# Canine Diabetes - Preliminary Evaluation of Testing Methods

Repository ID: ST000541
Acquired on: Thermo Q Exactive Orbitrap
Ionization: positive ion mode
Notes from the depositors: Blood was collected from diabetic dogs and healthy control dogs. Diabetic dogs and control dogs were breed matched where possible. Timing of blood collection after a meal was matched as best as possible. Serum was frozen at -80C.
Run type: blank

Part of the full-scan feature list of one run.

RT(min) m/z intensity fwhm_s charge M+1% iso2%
11.06 84.064 3.9e5 16 - - -
11.06 91.504 3.6e5 5 - - -
11.06 284.961 2.2e5 2 - - -
11.06 235.113 2.1e5 2 2 34 -
11.06 213.600 2.0e5 2 2 29 -
11.06 286.957 1.9e5 2 - - -
11.06 79.018 1.8e5 10 - - -
11.06 406.287 1.5e5 4 - - -
11.06 350.220 9.8e4 1 2 25 -
11.06 214.600 9.5e4 2 - - -
11.06 197.625 8.2e4 2 - - -
11.06 82.518 7.3e4 33 - - -
11.06 234.113 7.1e4 2 - - -
11.06 222.621 6.9e4 4 - - -
11.07 185.117 1.9e5 3 - - -
11.07 99.014 1.2e5 1 - - -
11.07 89.008 1.9e5 2 - - -
11.08 82.022 4.9e5 3 - - -
11.08 387.273 1.3e5 4 1 27 -
11.08 73.532 1.3e5 1 - - -
11.08 177.164 1.2e5 2 - - -
11.08 222.119 3.2e5 4 - - -
11.08 102.007 2.7e5 5 - - -
11.08 195.174 2.6e5 2 1 16 -
11.08 199.169 1.7e5 3 - - -
11.08 235.167 7.1e4 2 - - -
11.08 242.632 6.5e4 2 - - -
11.09 617.465 7.3e4 5 - - -
11.09 92.522 2.7e5 4 - - -
11.09 73.532 1.2e5 1 - - -
11.10 82.537 2.7e5 2 - - -
11.10 616.462 2.0e5 6 - - -
11.10 83.517 1.7e5 2 - - -
11.10 101.925 9.4e4 3 - - -
11.11 91.504 3.6e5 2 - - -
11.11 89.008 1.9e5 2 - - -
11.11 73.532 1.5e5 1 - - -
11.11 102.141 9.2e4 2 - - -
11.12 102.007 2.6e5 3 - - -
11.12 163.111 2.8e5 2 1 12 -
11.12 99.014 1.5e5 11 - - -
11.14 95.044 2.6e5 4 - - -
11.14 172.169 1.1e5 2 - - -
11.14 91.504 3.3e5 1 - - -
11.14 92.522 3.0e5 7 - - -
11.14 83.517 1.8e5 3 - - -
11.15 109.042 2.0e5 69 - - -
11.15 223.063 9.8e4 3 - - -
11.16 181.040 2.6e5 3 - - -
11.17 102.006 2.6e5 4 - - -
11.17 82.022 4.9e5 3 - - -
11.17 88.076 2.6e5 25 - - -
11.17 157.122 2.2e5 6 - - -
11.17 83.517 1.8e5 3 - - -
11.17 73.532 1.6e5 3 - - -
11.18 82.537 2.4e5 3 - - -
11.19 91.504 4.3e5 2 - - -
11.19 155.106 2.1e5 5 - - -
11.19 73.532 1.2e5 1 - - -
11.19 102.065 7.5e4 2 - - -
11.19 84.058 6.9e4 8 - - -
11.20 84.064 3.7e5 6 - - -
11.20 82.022 4.8e5 2 - - -
11.20 91.504 3.6e5 1 - - -
11.20 89.008 2.1e5 1 - - -
11.20 183.138 1.2e5 7 - - -
11.22 83.517 1.7e5 4 - - -
11.22 89.008 2.2e5 2 - - -
11.22 73.532 1.4e5 1 - - -
11.22 82.022 4.8e5 1 - - -
11.23 92.522 2.6e5 3 - - -
11.24 73.532 1.1e5 1 - - -
11.24 77.999 9.1e4 3 - - -
11.24 88.509 8.9e4 7 - - -
11.25 84.064 3.9e5 1 1 3 -
11.26 79.018 1.7e5 3 - - -
11.26 185.153 1.1e5 3 - - -
11.26 215.164 3.6e5 3 1 13 -
11.26 89.008 2.2e5 2 - - -
11.26 168.085 1.6e5 2 - - -
11.26 82.537 2.5e5 2 - - -
11.26 266.151 1.9e5 18 - - -
11.26 99.014 1.4e5 2 - - -
11.27 197.153 1.9e5 3 - - -
11.27 73.532 1.3e5 3 - - -
11.27 195.114 7.1e4 9 - - -
11.27 84.058 6.6e4 8 - - -
11.28 95.044 2.7e5 7 - - -
11.28 201.112 7.0e4 4 - - -
11.28 92.503 6.6e4 1 - - -
11.29 82.022 4.9e5 4 - - -
11.29 268.188 4.6e5 16 - - -
11.29 174.601 4.0e5 13 - - -
11.29 92.522 2.7e5 4 - - -
11.29 83.517 1.8e5 3 - - -
11.29 91.504 4.7e5 4 - - -
11.29 79.018 1.5e5 4 - - -
11.30 111.055 7.8e4 12 - - -
11.30 110.989 6.6e4 7 - - -
11.31 89.008 2.2e5 1 - - -
